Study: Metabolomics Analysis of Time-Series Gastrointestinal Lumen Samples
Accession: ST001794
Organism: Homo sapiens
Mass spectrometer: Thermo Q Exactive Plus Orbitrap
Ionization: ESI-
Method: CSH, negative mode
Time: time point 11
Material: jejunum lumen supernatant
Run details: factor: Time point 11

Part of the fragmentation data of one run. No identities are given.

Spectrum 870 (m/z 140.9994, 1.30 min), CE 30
above 33% of base peak: 129.8150	127.8108	107.7266	115.1785	89.7179	75.1434

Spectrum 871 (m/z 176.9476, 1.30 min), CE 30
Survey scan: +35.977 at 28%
above 33% of base peak: 156.9413
8-33%: 176.9475	94.9791	158.9367

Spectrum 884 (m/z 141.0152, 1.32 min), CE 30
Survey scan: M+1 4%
above 33% of base peak: 141.0191	99.7317	81.9236	70.8978

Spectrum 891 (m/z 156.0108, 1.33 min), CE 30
above 33% of base peak: 156.0107	92.0489
below 8%: 79.9795

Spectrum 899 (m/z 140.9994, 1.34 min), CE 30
above 33% of base peak: 83.1735	100.1901

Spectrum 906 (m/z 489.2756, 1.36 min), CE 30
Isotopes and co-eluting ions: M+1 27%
above 33% of base peak: 283.1091

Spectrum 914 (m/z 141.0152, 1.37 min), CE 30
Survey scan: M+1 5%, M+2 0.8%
above 33% of base peak: 82.9937	132.4848

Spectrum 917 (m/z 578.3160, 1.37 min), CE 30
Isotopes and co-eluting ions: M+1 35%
above 33% of base peak: 279.2307	280.2343	281.2375
8-33%: 282.2396	281.8168	104.9659	98.9774

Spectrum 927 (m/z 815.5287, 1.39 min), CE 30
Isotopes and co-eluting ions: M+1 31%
above 33% of base peak: 299.2002
below 8%: 279.2317

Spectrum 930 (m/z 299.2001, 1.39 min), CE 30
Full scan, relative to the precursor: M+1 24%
above 33% of base peak: 299.2000
below 8%: 299.2616	299.1014	299.1173

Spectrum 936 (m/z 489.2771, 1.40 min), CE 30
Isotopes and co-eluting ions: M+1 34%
above 33% of base peak: 283.1090

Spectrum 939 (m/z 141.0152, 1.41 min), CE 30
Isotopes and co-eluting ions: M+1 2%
above 33% of base peak: 141.0184	90.5727	89.5612	86.6188	114.5985	109.4574

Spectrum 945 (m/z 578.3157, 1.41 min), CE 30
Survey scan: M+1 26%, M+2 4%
above 33% of base peak: 280.2349	279.2337	281.2362	177.0742	282.2393
8-33%: 204.0012	352.8646	92.8623

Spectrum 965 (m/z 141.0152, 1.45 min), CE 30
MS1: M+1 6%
above 33% of base peak: 141.0189	107.4352

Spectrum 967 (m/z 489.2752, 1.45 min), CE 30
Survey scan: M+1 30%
above 33% of base peak: 283.1090
below 8%: 489.2737

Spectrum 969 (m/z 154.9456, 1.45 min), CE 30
above 33% of base peak: 154.9457
below 8%: 120.9533

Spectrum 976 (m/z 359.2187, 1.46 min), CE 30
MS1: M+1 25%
above 33% of base peak: 277.2159
8-33%: 359.2190

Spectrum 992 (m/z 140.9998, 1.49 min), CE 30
above 33% of base peak: 83.0103	127.4321

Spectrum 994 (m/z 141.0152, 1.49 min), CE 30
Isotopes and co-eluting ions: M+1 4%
above 33% of base peak: 89.6575	112.0483

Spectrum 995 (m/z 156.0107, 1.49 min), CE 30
above 33% of base peak: 156.0108	92.0489
below 8%: 79.9794

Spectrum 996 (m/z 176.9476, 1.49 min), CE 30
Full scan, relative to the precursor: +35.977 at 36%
above 33% of base peak: 156.9413
8-33%: 176.9475	158.9368	94.9788

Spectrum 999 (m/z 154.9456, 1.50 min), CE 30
above 33% of base peak: 154.9456
below 8%: 154.9762

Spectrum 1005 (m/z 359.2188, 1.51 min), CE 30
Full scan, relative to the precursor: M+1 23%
above 33% of base peak: 277.2160
8-33%: 194.9386	359.2193	294.8985
below 8%: 276.9415	276.8878	176.9280

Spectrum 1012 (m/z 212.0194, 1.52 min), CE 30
above 33% of base peak: 148.1114	146.0957	92.0489
8-33%: 140.9998	136.0418	156.0106

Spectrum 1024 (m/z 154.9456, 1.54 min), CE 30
above 33% of base peak: 154.9456
below 8%: 72.9912

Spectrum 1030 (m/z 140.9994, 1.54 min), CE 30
above 33% of base peak: 138.7923	72.1212

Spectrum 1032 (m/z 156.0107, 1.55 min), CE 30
above 33% of base peak: 156.0107	92.0489
below 8%: 79.9794	78.9718

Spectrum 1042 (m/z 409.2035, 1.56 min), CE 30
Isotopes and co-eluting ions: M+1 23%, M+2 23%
above 33% of base peak: 313.2159	391.2319

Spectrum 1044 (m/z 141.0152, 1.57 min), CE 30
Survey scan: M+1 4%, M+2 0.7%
above 33% of base peak: 141.0187	122.1646	81.0816	110.1038	125.9602

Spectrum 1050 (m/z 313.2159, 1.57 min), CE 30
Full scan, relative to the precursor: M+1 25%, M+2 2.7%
above 33% of base peak: 313.2159
below 8%: 78.3018

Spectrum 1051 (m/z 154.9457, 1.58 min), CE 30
above 33% of base peak: 154.9457
below 8%: 154.9156	154.9839

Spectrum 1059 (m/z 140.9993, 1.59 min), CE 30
above 33% of base peak: 79.2126	77.3945

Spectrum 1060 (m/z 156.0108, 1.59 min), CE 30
above 33% of base peak: 156.0108	92.0489
below 8%: 79.9796	78.9716

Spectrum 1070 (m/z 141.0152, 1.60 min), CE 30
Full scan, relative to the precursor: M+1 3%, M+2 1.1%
above 33% of base peak: 104.3913	83.3149	91.1709	105.3393	138.8131

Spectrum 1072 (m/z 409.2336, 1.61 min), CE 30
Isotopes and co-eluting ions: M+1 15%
above 33% of base peak: 391.2328	313.2148	327.2303
8-33%: 283.2425
below 8%: 152.9939	347.2389	203.1049	234.1149

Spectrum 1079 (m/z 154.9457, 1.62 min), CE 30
above 33% of base peak: 154.9456

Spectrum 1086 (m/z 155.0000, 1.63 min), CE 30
above 33% of base peak: 89.9260

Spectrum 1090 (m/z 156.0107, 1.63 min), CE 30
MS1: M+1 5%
above 33% of base peak: 156.0108	92.0489
below 8%: 79.9794

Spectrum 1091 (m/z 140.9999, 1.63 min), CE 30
above 33% of base peak: 109.2354

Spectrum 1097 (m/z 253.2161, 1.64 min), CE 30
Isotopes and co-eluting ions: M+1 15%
above 33% of base peak: 253.2160
below 8%: 253.2944	253.1532

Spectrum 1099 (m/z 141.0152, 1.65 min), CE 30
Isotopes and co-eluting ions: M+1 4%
above 33% of base peak: 141.0189	120.8494	70.2232	83.4219

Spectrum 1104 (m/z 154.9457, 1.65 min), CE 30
above 33% of base peak: 154.9456
below 8%: 72.9913

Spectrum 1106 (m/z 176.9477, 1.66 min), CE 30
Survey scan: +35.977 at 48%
above 33% of base peak: 156.9414
8-33%: 176.9477	94.9790	158.9368

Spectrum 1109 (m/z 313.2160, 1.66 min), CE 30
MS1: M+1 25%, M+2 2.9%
above 33% of base peak: 313.2158
below 8%: 313.1300	313.3045	313.3239	313.2837

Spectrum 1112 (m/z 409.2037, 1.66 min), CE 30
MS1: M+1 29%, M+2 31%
above 33% of base peak: 313.2162	391.2321
below 8%: 203.1042	152.9945

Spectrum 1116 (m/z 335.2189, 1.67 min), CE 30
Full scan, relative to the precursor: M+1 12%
above 33% of base peak: 253.2160	161.0228
8-33%: 335.2182
below 8%: 135.0434	179.0332	173.0441

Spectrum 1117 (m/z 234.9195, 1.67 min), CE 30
above 33% of base peak: 234.9195	216.9089
8-33%: 214.9110
below 8%: 174.9532	156.9423	139.8396	120.9538

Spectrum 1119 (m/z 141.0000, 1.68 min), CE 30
above 33% of base peak: 86.7818	131.3114	73.0253	110.0293	82.1318

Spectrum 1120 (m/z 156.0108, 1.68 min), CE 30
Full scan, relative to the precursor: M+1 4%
above 33% of base peak: 156.0108	92.0489
below 8%: 79.9794	78.9716

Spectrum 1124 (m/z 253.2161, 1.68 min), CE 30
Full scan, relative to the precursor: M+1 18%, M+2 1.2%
above 33% of base peak: 253.2160
below 8%: 253.1369	253.2781	253.1515

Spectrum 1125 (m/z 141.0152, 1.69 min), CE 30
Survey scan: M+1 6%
above 33% of base peak: 141.0186	129.9869	111.9045	113.0390

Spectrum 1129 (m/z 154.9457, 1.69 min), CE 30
above 33% of base peak: 154.9457
below 8%: 72.9916

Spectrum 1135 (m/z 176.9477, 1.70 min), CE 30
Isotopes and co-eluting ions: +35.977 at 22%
above 33% of base peak: 156.9414
8-33%: 176.9470	94.9788	158.9368

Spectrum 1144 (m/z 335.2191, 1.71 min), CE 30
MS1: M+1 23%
above 33% of base peak: 253.2160	161.0228
8-33%: 335.2193	135.0439
below 8%: 179.0332	173.0441

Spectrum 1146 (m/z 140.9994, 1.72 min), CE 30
above 33% of base peak: 88.2462	137.9271

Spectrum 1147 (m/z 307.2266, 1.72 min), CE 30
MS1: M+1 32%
above 33% of base peak: 307.2265
below 8%: 224.9273	235.0295	203.0956	164.0139	300.8248

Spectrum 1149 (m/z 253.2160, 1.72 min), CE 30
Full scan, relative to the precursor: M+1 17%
above 33% of base peak: 253.2160
below 8%: 253.1527	253.2751

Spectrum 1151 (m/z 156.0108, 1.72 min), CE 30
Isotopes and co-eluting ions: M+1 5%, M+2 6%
above 33% of base peak: 156.0108	92.0489
below 8%: 79.9794	78.9717

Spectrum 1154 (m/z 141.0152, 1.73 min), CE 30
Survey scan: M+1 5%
above 33% of base peak: 141.0190	108.7833	80.5610	106.8170	103.9576	88.3683

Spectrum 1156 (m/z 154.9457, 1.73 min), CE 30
above 33% of base peak: 154.9456
below 8%: 72.9913	83.1174
